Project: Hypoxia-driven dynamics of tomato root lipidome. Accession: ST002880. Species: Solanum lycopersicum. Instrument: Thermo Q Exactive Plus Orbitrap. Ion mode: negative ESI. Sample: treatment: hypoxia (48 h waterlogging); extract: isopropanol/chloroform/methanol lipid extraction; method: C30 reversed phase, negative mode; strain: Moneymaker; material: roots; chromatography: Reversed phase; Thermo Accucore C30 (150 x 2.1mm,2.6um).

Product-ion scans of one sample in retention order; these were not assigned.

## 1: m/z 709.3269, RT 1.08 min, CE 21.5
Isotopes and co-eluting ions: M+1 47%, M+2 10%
315.1274 ... 9999

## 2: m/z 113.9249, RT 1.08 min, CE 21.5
68.9943 ... 3149, 69.8804 ... 685, 69.9976 ... 2505
97.9299 ... 1185, 113.9249 ... 9999

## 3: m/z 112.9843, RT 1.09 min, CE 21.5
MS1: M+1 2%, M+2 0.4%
68.9943 ... 9999, 70.7957 ... 119, 112.9842 ... 962

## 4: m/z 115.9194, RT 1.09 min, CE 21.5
99.9244 ... 1180, 115.9194 ... 9999

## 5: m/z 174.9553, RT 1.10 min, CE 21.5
59.0123 ... 1194, 71.0123 ... 2339, 72.9916 ... 171
73.0281 ... 186, 85.0280 ... 252, 87.0073 ... 1549
101.0230 ... 135, 113.0232 ... 170, 115.0023 ... 9999
116.0058 ... 116, 127.0027 ... 123, 146.9601 ... 1059
174.9559 ... 173

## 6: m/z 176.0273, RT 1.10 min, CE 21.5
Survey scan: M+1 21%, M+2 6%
59.0124 ... 1096, 60.0156 ... 371, 71.0124 ... 1760
72.0157 ... 1677, 72.9914 ... 182, 74.0314 ... 210
86.0314 ... 144, 87.0073 ... 1164, 88.0106 ... 1356
102.0260 ... 157, 114.0262 ... 250, 115.0023 ... 5336
115.9192 ... 233, 116.0057 ... 8764, 117.0065 ... 624
128.0054 ... 133, 131.8750 ... 308, 133.0645 ... 219
146.9600 ... 293, 147.9633 ... 449, 162.0315 ... 616
176.0272 ... 9999

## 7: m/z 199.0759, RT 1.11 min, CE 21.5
59.0122 ... 70, 87.0438 ... 61, 93.0331 ... 4028
94.0363 ... 66, 96.9248 ... 126, 98.0357 ... 56
99.9243 ... 78, 101.0594 ... 334, 110.9414 ... 371
127.1116 ... 64, 137.0960 ... 111, 142.0624 ... 87
152.9150 ... 67, 154.8945 ... 609, 154.9314 ... 77
155.1068 ... 1234, 155.1430 ... 66, 155.8923 ... 579
156.8940 ... 171, 169.8819 ... 109, 171.1387 ... 56
181.0853 ... 63, 199.0761 ... 9999

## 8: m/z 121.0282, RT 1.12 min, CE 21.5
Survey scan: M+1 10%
108.0206 ... 61, 121.0282 ... 9999

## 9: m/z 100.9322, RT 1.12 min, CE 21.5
99.9244 ... 3032, 100.9016 ... 72, 100.9246 ... 3801
100.9322 ... 9999, 101.0594 ... 411

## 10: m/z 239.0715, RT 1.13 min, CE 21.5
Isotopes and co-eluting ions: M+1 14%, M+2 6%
83.0124 ... 187, 85.0281 ... 107, 93.0331 ... 2654
101.0594 ... 358, 117.0329 ... 111, 138.0675 ... 104
139.0757 ... 124, 151.1118 ... 236, 154.0624 ... 859
167.1071 ... 242, 167.1433 ... 300, 182.0576 ... 1158
182.0932 ... 128, 195.1016 ... 103, 195.1384 ... 7724
195.1663 ... 95, 195.1751 ... 146, 211.0968 ... 96
211.1701 ... 112, 221.1187 ... 92, 223.0281 ... 1241
239.0710 ... 9999

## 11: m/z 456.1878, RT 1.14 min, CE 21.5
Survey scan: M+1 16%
61.9869 ... 9999, 99.9245 ... 101, 112.9844 ... 204
115.9194 ... 188, 144.9225 ... 145, 158.9743 ... 115

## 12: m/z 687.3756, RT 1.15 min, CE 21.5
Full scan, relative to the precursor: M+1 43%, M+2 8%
71.0123 ... 249, 115.0023 ... 122, 175.0239 ... 3088
220.1456 ... 140, 221.1542 ... 1417, 236.1051 ... 2944
293.1760 ... 9999, 333.1710 ... 289, 393.1914 ... 128

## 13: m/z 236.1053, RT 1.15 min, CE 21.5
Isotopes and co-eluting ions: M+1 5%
192.1154 ... 215, 218.0947 ... 110, 221.1499 ... 90
236.1052 ... 9999

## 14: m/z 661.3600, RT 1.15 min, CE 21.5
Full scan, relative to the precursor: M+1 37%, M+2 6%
59.0124 ... 3149, 101.0593 ... 2995, 115.0027 ... 164
157.0137 ... 267, 175.0239 ... 5908, 205.1594 ... 101
223.1700 ... 5737, 225.1502 ... 143, 265.1479 ... 846
266.1510 ... 578, 267.1610 ... 9999, 333.1714 ... 601
393.1931 ... 168

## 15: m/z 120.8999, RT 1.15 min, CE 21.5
120.9000 ... 115, 120.9210 ... 181, 121.0282 ... 9999
121.0716 ... 56

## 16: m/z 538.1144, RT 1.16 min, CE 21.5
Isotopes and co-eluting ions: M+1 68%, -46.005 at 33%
68.9097 ... 645, 70.0404 ... 6225, 99.9244 ... 2607
100.9323 ... 1991, 112.9839 ... 653, 115.9194 ... 5317
116.9272 ... 9999, 117.9272 ... 958, 141.9361 ... 688
144.9224 ... 9140, 145.9304 ... 5312, 224.1730 ... 987
239.9366 ... 2352, 243.1603 ... 668, 265.1485 ... 2739
267.1605 ... 771, 332.1117 ... 729, 388.0989 ... 2106
458.1021 ... 1929, 463.3464 ... 783, 475.1091 ... 1999
493.1170 ... 5371

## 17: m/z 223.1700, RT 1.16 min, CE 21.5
166.0625 ... 1892, 195.1384 ... 4038, 223.1682 ... 9999

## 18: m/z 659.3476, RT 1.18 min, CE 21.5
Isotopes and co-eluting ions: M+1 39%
265.1479 ... 9999

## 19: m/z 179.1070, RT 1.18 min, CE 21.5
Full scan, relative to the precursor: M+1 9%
68.9653 ... 120, 179.1069 ... 9999

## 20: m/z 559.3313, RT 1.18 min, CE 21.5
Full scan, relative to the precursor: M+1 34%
69.9845 ... 111, 265.1479 ... 9999

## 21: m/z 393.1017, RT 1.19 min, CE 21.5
99.9243 ... 315, 115.0023 ... 673, 116.9271 ... 432
157.0131 ... 317, 171.9459 ... 1091, 172.9535 ... 110
175.0239 ... 9999, 205.1593 ... 294, 275.1656 ... 117
313.1812 ... 339, 320.0721 ... 378, 331.1920 ... 344
333.1711 ... 1079, 336.0300 ... 186, 349.2031 ... 185
375.0911 ... 229, 393.1014 ... 8407

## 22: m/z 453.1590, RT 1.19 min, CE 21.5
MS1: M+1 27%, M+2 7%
53.0203 ... 146, 99.9246 ... 156, 100.9322 ... 1781
112.9843 ... 353, 115.9193 ... 3715, 158.9745 ... 9999
160.8913 ... 255, 235.0818 ... 190, 285.7445 ... 173
333.8666 ... 192, 418.0405 ... 319

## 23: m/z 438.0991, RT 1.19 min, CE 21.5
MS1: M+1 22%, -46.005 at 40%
84.9802 ... 133, 99.9243 ... 2546, 100.9322 ... 2480
115.9194 ... 5024, 116.9272 ... 2092, 144.9223 ... 8520
145.9303 ... 169, 151.1501 ... 147, 155.9509 ... 137
171.9457 ... 946, 174.0401 ... 679, 175.0246 ... 220
219.1139 ... 226, 314.0985 ... 169, 320.0721 ... 585
336.0300 ... 171, 358.0885 ... 1940, 371.9307 ... 131
393.1014 ... 9999, 399.8749 ... 137

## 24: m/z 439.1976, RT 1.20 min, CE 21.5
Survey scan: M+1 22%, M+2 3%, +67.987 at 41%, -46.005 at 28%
100.9321 ... 140, 112.9842 ... 494, 115.0024 ... 403
115.9195 ... 231, 116.9198 ... 116, 116.9267 ... 139
144.9224 ... 398, 145.9227 ... 227, 157.0132 ... 106
175.0239 ... 9999, 205.1591 ... 421, 313.1810 ... 231
331.1913 ... 258, 333.1713 ... 1670, 359.0913 ... 101
393.1927 ... 839, 394.1040 ... 624

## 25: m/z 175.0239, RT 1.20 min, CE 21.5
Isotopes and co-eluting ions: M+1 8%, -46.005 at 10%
59.0123 ... 1103, 71.0123 ... 2168, 72.9917 ... 220
73.0280 ... 192, 83.0122 ... 128, 85.0283 ... 135
87.0073 ... 1424, 99.0076 ... 117, 113.0232 ... 142
115.0023 ... 9999, 116.0059 ... 128, 118.9651 ... 207
127.0026 ... 126, 131.8750 ... 409, 146.9601 ... 8827
147.0547 ... 119, 175.0239 ... 7348

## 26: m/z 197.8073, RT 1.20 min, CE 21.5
61.9868 ... 79, 110.9417 ... 73, 151.9927 ... 84
153.0912 ... 149, 153.1272 ... 171, 153.9957 ... 377
154.8947 ... 77, 160.8411 ... 995, 162.8381 ... 2389
197.8073 ... 9999

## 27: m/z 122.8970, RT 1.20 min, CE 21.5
65.0627 ... 3962, 72.0388 ... 4196, 72.9315 ... 4470
95.0122 ... 7646, 122.8972 ... 9999

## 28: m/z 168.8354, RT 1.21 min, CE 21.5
61.0004 ... 67, 71.0488 ... 97, 97.0646 ... 91
125.0596 ... 164, 125.0959 ... 4680, 132.8665 ... 84
134.8644 ... 380, 134.8933 ... 605, 141.0907 ... 128
168.8353 ... 9999

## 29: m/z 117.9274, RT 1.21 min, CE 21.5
99.9244 ... 3833, 100.9246 ... 862, 101.9227 ... 377
117.9273 ... 9999

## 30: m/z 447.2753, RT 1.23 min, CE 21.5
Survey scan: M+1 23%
59.0124 ... 1514, 69.9820 ... 354, 69.9861 ... 1197
101.0594 ... 1472, 112.9841 ... 170, 179.1065 ... 930
223.1476 ... 366, 223.1700 ... 9999, 223.1926 ... 166
267.1603 ... 8105, 267.1905 ... 219, 269.0038 ... 241

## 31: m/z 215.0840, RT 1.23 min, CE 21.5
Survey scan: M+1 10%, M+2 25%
59.0123 ... 2498, 69.0466 ... 9999, 69.9410 ... 416
73.0279 ... 473, 75.0072 ... 1209, 87.0436 ... 1488
99.0074 ... 2109, 101.0593 ... 1741, 115.0752 ... 725
120.9214 ... 454, 125.8723 ... 2142, 127.0020 ... 612
143.1063 ... 995, 157.1222 ... 605, 157.8627 ... 682
177.9010 ... 403, 179.1069 ... 3593, 182.8598 ... 2039
197.1171 ... 745, 197.1535 ... 380, 197.8562 ... 1375
201.8668 ... 686, 213.0575 ... 427

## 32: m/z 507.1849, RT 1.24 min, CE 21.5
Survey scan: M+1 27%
68.9942 ... 787, 112.9843 ... 9999

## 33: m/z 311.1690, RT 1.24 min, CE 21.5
139.1117 ... 1870, 171.1017 ... 5736, 185.1176 ... 665
193.1227 ... 677, 201.1126 ... 1046, 211.1335 ... 657
267.1974 ... 311, 275.2011 ... 564, 293.2124 ... 5427
311.1694 ... 9999

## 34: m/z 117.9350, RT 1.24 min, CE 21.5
84.9471 ... 158, 87.0461 ... 139, 99.9244 ... 9999
100.9245 ... 2484, 101.9227 ... 1023, 101.9284 ... 219

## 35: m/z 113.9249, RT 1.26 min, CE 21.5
68.9943 ... 2795, 69.9976 ... 2734, 97.9299 ... 1204
113.9249 ... 9999

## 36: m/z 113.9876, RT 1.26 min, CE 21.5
68.9943 ... 9999, 69.9976 ... 7901, 97.9300 ... 3760
106.9541 ... 220, 113.9878 ... 1382

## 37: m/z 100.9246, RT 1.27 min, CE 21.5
70.0825 ... 166, 70.0866 ... 584, 100.9246 ... 9999

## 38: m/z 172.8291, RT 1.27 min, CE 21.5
57.0330 ... 487, 59.0123 ... 594, 67.0173 ... 68
71.0123 ... 529, 72.9919 ... 79, 73.0280 ... 297
85.0281 ... 86, 99.0072 ... 655, 99.9244 ... 168
100.9319 ... 74, 111.0077 ... 105, 111.0802 ... 999
112.9866 ... 133, 115.9194 ... 224, 116.9272 ... 155
127.1116 ... 299, 128.8783 ... 75, 129.8782 ... 705
139.9244 ... 69, 142.9973 ... 259, 155.1063 ... 89
172.8298 ... 9999

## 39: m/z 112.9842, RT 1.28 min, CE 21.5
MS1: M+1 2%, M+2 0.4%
68.9943 ... 9999, 70.7937 ... 117, 112.9842 ... 882

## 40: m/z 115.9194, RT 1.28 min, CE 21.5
99.9243 ... 1101, 115.9194 ... 9999
